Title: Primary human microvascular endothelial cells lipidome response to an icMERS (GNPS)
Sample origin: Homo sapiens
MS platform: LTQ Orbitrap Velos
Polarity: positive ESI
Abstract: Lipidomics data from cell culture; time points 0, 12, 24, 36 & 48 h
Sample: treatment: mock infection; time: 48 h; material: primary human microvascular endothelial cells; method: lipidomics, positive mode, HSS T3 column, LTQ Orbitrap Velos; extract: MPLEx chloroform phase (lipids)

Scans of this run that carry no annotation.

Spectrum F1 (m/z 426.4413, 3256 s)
(95.072 54)
(112.899 58)
(155.108 59)
(179.051 85)
(190.992 46)
(195.012 68)
(247.178 382)
(259.107 362)
(261.085 262)
(263.018 84)
(279.140 203)
(282.325 55)
(296.207 178)
(300.336 320)
(329.164 377)
(347.234 134)
(352.401 71)
(353.325 63)
(369.658 55)
(380.405 112)
(381.118 92)
(384.446 131)
(391.425 88)
(396.476 299)
(398.419 78)
(408.391 568)
(409.405 528)
(426.437 999)

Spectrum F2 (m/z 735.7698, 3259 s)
(184.073 888)
(185.077 84)
(186.078 42)
(278.284 22)
(361.274 89)
(368.389 978)
(369.392 999)
(376.262 36)
(387.289 46)

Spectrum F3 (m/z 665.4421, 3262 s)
(309.274 60)
(371.075 999)
(371.736 38)
(553.484 20)
(608.609 21)
(609.528 157)
(630.626 21)
(647.713 53)
(648.539 41)

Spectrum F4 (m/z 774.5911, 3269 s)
(184.038 999)
(185.036 264)
(186.046 72)
(387.289 58)
(388.267 119)
(390.219 46)
(414.256 138)
(589.578 29)
(633.571 22)
(756.584 63)

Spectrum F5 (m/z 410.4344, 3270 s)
(284.279 55)
(298.275 30)
(312.336 23)
(340.413 999)
(351.387 21)
(352.333 41)
(354.422 22)
(374.367 38)
(392.345 266)
(393.422 88)

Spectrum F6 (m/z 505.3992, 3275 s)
(109.078 37)
(111.115 28)
(137.112 62)
(165.115 42)
(193.214 22)
(217.209 37)
(235.239 54)
(239.294 36)
(249.273 22)
(277.249 28)
(319.332 25)
(349.318 42)
(363.294 21)
(375.446 31)
(391.382 25)
(393.357 21)
(403.448 27)
(405.343 21)
(433.531 20)
(446.356 21)
(447.537 47)
(449.425 353)
(459.507 71)
(469.546 42)
(477.666 23)
(487.451 999)
(488.448 121)
(497.126 44)

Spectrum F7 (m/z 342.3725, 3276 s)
(282.313 24)
(311.276 307)
(324.380 999)

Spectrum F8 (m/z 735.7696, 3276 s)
(125.000 20)
(184.073 824)
(185.077 115)
(368.389 999)

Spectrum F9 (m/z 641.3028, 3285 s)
(267.212 408)
(309.260 419)
(333.324 23)
(340.105 174)
(403.692 26)
(420.254 20)
(421.231 26)
(519.404 23)
(528.343 34)
(529.264 71)
(584.382 108)
(585.398 683)
(622.741 195)
(623.985 999)
(624.680 24)

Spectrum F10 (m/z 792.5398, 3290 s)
(184.067 170)
(606.629 30)
(607.595 105)
(651.554 999)

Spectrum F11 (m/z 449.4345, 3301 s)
(137.104 86)
(141.120 193)
(142.158 150)
(151.126 77)
(179.229 82)
(197.159 109)
(207.169 73)
(211.184 87)
(221.190 77)
(225.228 134)
(239.244 145)
(253.214 152)
(267.259 225)
(281.282 224)
(290.161 196)
(291.221 239)
(295.283 189)
(309.276 307)
(323.312 221)
(337.302 171)
(351.357 170)
(365.371 216)
(375.455 77)
(379.370 137)
(393.479 123)
(403.449 122)
(413.445 74)
(431.456 999)

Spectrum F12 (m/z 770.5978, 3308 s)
(184.056 999)
(185.020 241)
(186.034 89)
(629.553 68)
(647.507 37)
(727.486 375)

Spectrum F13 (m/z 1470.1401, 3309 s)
(734.664 582)
(735.647 999)
(736.603 502)
(748.634 75)
(749.644 133)
(750.617 84)
(917.663 31)
(918.686 55)
(919.718 42)
(1411.220 47)

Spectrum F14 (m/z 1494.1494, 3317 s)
(734.681 946)
(735.632 837)
(736.615 26)
(748.668 128)
(749.639 126)
(760.665 974)
(761.620 999)
(762.702 35)
(774.659 134)
(775.656 151)
(917.749 47)
(918.723 59)
(943.723 52)
(944.735 68)
(1436.128 91)

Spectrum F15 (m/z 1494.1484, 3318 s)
(734.636 876)
(735.548 92)
(748.638 126)
(760.647 999)
(761.604 99)
(774.647 137)
(917.669 55)
(943.692 58)
(1435.099 48)

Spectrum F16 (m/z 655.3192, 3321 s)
(187.136 21)
(215.176 25)
(281.203 555)
(297.260 21)
(299.366 25)
(339.987 230)
(341.371 61)
(371.444 78)
(581.730 24)
(599.484 69)
(610.507 22)
(636.818 191)
(638.157 999)

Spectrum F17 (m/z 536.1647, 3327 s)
(147.066 125)
(149.045 547)
(167.056 74)
(221.085 151)
(223.064 104)
(225.043 36)
(239.095 46)
(281.051 999)
(299.062 817)
(326.966 109)
(341.018 160)
(344.977 185)
(355.070 28)
(359.029 134)
(415.037 554)
(503.107 30)

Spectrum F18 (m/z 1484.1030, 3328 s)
(605.784 41)
(704.792 95)
(716.609 211)
(717.291 42)
(718.772 362)
(720.588 41)
(730.776 99)
(732.907 158)
(734.427 130)
(736.887 77)
(737.513 34)
(740.637 82)
(742.369 43)
(745.642 56)
(747.047 234)
(747.820 57)
(748.770 121)
(749.654 82)
(750.542 68)
(752.727 33)
(762.746 122)
(766.888 252)
(768.729 999)
(782.225 43)
(796.050 68)
(821.041 173)
(949.820 112)
(1199.810 51)

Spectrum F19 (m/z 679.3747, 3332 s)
(305.329 182)
(322.000 391)
(323.333 977)
(567.358 28)
(623.442 273)
(660.954 79)
(662.268 999)

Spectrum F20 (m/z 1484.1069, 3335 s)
(359.352 22)
(718.661 999)
(719.742 77)
(732.782 253)
(762.744 76)
(766.837 29)
(768.757 641)
(780.835 40)
(782.769 82)
(794.997 45)
(859.902 47)
(901.877 21)
(951.841 76)
(1139.249 61)
(1426.568 46)
(1427.543 24)

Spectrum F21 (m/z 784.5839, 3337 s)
(184.077 999)
(600.602 92)
(601.667 38)
(723.644 87)
(724.604 676)
(725.581 260)

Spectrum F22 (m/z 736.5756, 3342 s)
(125.000 28)
(184.073 999)
(185.077 254)
(186.078 104)

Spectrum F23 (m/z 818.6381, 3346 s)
(184.031 849)
(506.467 27)
(552.486 117)
(631.657 23)
(632.624 48)
(633.629 614)
(677.630 999)
(758.668 71)
(759.655 353)
(760.680 734)
(800.755 23)

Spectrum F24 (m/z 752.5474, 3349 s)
(361.297 136)
(362.331 251)
(363.331 174)
(364.301 358)
(365.297 446)
(366.294 227)
(368.365 73)
(369.391 32)
(387.319 104)
(388.347 237)
(389.348 203)
(390.330 706)
(391.324 999)
(392.297 582)
(467.530 20)
(610.850 21)
(611.608 147)
(651.591 39)
(733.672 49)
(734.657 540)
(735.832 28)

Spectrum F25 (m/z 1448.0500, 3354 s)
(361.198 81)
(364.216 223)
(583.461 107)
(706.531 42)
(724.500 999)
(946.762 191)

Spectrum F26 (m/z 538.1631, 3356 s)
(147.066 119)
(149.045 551)
(150.044 73)
(151.042 128)
(167.055 65)
(221.084 111)
(222.085 39)
(223.066 100)
(225.059 49)
(239.095 41)
(281.051 675)
(282.051 294)
(283.048 743)
(299.062 580)
(300.062 269)
(301.059 640)
(328.963 75)
(341.017 64)
(342.015 42)
(343.016 167)
(346.974 107)
(359.028 57)
(360.029 38)
(361.026 124)
(415.036 126)
(416.036 151)
(417.035 999)
(505.106 230)

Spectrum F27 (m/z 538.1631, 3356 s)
(281.080 69)
(282.081 41)
(283.061 96)
(298.986 30)
(301.052 23)
(504.338 29)
(505.124 373)
(519.832 26)
(521.145 999)

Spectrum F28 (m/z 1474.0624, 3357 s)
(361.337 141)
(364.253 280)
(382.367 221)
(390.226 229)
(391.343 260)
(610.625 111)
(706.687 493)
(707.546 141)
(715.622 124)
(724.656 561)
(725.649 284)
(733.702 240)
(743.578 212)
(744.729 72)
(750.636 999)
(751.624 310)
(761.812 645)
(768.551 114)
(769.744 245)
(776.592 312)
(810.710 138)
(838.789 182)
(973.813 266)
(1236.895 163)
(1457.815 40)

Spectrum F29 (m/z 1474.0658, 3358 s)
(361.276 245)
(364.187 667)
(387.343 103)
(390.222 301)
(464.387 35)
(484.340 63)
(583.594 45)
(588.528 40)
(609.523 397)
(623.356 45)
(686.622 99)
(688.927 96)
(706.756 263)
(724.580 885)
(732.842 92)
(742.820 64)
(750.585 999)
(769.519 50)
(782.818 42)
(794.692 38)
(836.785 53)
(889.931 113)
(951.948 67)
(972.810 217)
(1113.885 108)
(1343.992 97)
(1410.905 33)
(1415.102 60)

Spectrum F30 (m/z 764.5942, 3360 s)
(125.000 41)
(184.074 999)
(185.077 404)
(186.078 442)
(187.081 98)

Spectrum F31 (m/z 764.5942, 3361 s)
(184.061 999)
(185.029 440)
(186.062 554)
(187.057 126)
(623.671 41)
(705.566 20)
(721.458 64)

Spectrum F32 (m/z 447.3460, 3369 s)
(85.120 260)
(99.113 231)
(141.084 843)
(149.034 66)
(289.097 999)
(307.214 378)

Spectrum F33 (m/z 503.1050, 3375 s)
(110.060 73)
(147.066 59)
(149.045 218)
(167.056 26)
(221.085 40)
(236.201 145)
(264.269 999)
(265.272 144)
(280.263 21)
(281.051 142)
(299.062 130)
(326.966 54)
(341.018 34)
(344.977 80)
(359.029 28)
(376.321 139)
(377.325 36)
(415.037 57)

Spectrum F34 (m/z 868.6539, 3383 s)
(307.322 76)
(309.328 49)
(369.387 56)
(504.357 80)
(586.482 39)
(683.712 999)
(727.785 54)
(808.926 70)
(809.744 26)
(810.750 506)
(850.782 41)
(851.886 105)

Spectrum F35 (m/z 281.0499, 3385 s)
(149.023 8)
(150.027 10)
(151.029 9)
(251.002 6)
(265.020 52)
(281.051 999)

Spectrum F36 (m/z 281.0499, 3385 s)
(149.125 101)
(150.100 134)
(151.156 145)
(155.192 38)
(193.143 44)
(205.213 165)
(206.171 302)
(207.197 999)
(245.259 36)

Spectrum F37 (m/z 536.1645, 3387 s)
(147.066 120)
(149.045 531)
(167.056 79)
(221.085 133)
(223.064 122)
(225.043 35)
(239.095 47)
(281.051 999)
(299.062 823)
(326.966 118)
(341.018 161)
(344.977 193)
(355.070 29)
(359.029 129)
(415.037 542)
(503.108 37)

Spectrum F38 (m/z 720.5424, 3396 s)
(184.061 50)
(577.640 101)
(578.769 205)
(579.568 999)

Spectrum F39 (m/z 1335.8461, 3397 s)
(310.075 47)
(564.409 64)
(610.632 34)
(628.806 107)
(642.541 61)
(701.826 41)
(750.530 44)
(770.583 52)
(780.709 61)
(786.742 169)
(788.845 44)
(790.831 46)
(794.667 82)
(810.664 999)
(811.663 424)
(812.584 91)
(952.833 207)
(969.602 126)
(995.021 104)
(1052.961 63)
(1114.961 331)
(1132.644 249)
(1164.153 53)
(1182.600 35)
(1264.271 166)
(1275.118 140)
(1291.182 62)
(1318.406 164)

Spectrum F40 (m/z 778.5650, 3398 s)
(387.330 115)
(388.319 202)
(389.321 140)
(390.306 364)
(391.307 483)
(392.287 261)
(417.315 33)
(418.332 22)
(637.596 999)
(759.604 24)
(760.592 151)

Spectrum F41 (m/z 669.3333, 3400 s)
(295.303 885)
(339.964 329)
(650.865 28)
(652.251 999)

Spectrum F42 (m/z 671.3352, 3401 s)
(277.237 44)
(279.300 33)
(295.296 523)
(296.288 208)
(297.300 237)
(340.041 74)
(341.075 43)
(342.003 156)
(636.751 24)
(652.587 69)
(654.220 999)

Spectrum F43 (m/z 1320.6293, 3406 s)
(610.639 60)
(611.696 321)
(612.831 76)
(613.785 81)
(628.725 230)
(629.738 760)
(630.734 354)
(631.745 163)
(758.793 87)
(763.832 77)
(782.713 60)
(791.787 145)
(792.784 161)
(793.840 110)
(810.844 821)
(811.773 420)
(834.127 80)
(953.925 186)
(954.776 348)
(955.892 754)
(1116.044 341)
(1116.981 542)
(1117.957 999)
(1119.122 84)
(1158.984 162)
(1209.142 97)
(1285.832 68)
(1303.064 86)

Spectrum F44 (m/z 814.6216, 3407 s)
(184.041 999)
(185.010 222)
(186.033 83)
(673.567 82)
(771.578 116)

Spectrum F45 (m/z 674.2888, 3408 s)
(265.312 38)
(281.276 83)
(295.370 87)
(297.318 82)
(298.323 84)
(311.308 184)
(342.963 38)
(355.342 37)
(362.296 35)
(364.242 764)
(390.272 90)
(392.397 124)
(529.415 57)
(531.479 39)
(561.955 34)
(581.305 34)
(595.375 50)
(614.646 55)
(616.652 98)
(617.532 41)
(618.540 54)
(627.646 57)
(637.804 61)
(638.762 69)
(655.609 443)
(656.660 999)
(657.435 466)
(665.570 39)

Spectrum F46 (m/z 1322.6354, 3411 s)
(511.662 112)
(526.450 178)
(540.416 108)
(602.771 131)
(613.844 126)
(629.711 237)
(766.661 161)
(767.672 256)
(770.805 106)
(784.799 177)
(785.899 161)
(810.777 741)
(811.779 561)
(812.750 999)
(813.755 480)
(833.649 121)
(857.876 113)
(872.505 185)
(956.068 202)
(1017.198 171)
(1032.022 150)
(1049.532 123)
(1065.865 94)
(1119.002 300)
(1119.934 225)
(1160.117 89)
(1304.177 139)
(1305.241 155)

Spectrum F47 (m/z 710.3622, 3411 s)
(227.239 115)
(267.317 174)
(283.322 171)
(350.410 88)
(465.467 103)
(497.569 124)
(530.588 999)
(532.620 152)
(548.557 222)
(569.607 156)
(575.577 95)
(597.533 126)
(598.486 99)
(608.759 120)
(617.743 103)
(650.794 206)
(652.071 97)
(652.822 131)
(653.676 467)
(654.526 335)
(666.779 116)
(667.605 323)
(674.825 243)
(675.671 203)
(678.660 104)
(691.816 273)
(692.610 657)
(693.626 411)

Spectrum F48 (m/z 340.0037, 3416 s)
(95.110 72)
(104.103 179)
(109.131 59)
(126.044 29)
(130.955 47)
(135.158 64)
(149.126 45)
(198.191 36)
(218.962 167)
(225.259 40)
(229.203 23)
(249.197 22)
(263.079 280)
(276.101 999)
(280.311 31)
(281.183 31)
(283.347 56)
(285.169 20)
(311.258 23)
(330.983 31)

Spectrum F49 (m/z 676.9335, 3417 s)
(123.117 258)
(159.807 214)
(184.073 999)
(220.177 230)
(230.843 230)
(246.721 239)
(278.287 198)
(308.295 831)
(382.017 220)
(621.352 627)
(621.420 650)
(670.138 214)

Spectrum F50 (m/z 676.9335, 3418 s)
(184.174 38)
(185.049 31)
(291.237 21)
(293.350 28)
(349.378 41)
(364.351 31)
(367.308 94)
(368.009 21)
(369.391 93)
(421.397 21)
(518.529 22)
(535.631 21)
(537.217 30)
(565.376 75)
(567.844 20)
(593.368 60)
(616.817 24)
(618.710 25)
(619.569 24)
(620.625 91)
(621.457 999)
(622.204 21)
(630.953 42)
(631.737 24)
(640.782 35)
(641.664 34)
(658.686 434)
(659.599 194)

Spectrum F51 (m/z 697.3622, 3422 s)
(283.279 366)
(284.262 101)
(311.385 70)
(323.338 379)
(339.973 54)
(367.404 56)
(415.385 81)
(424.420 91)
(438.284 77)
(452.376 123)
(523.051 52)
(552.773 91)
(569.559 133)
(572.718 57)
(573.467 296)
(580.688 51)
(585.471 56)
(599.618 216)
(639.532 99)
(640.793 77)
(641.494 460)
(651.587 83)
(661.576 53)
(662.633 144)
(675.337 56)
(678.676 259)
(679.600 999)
(680.434 732)
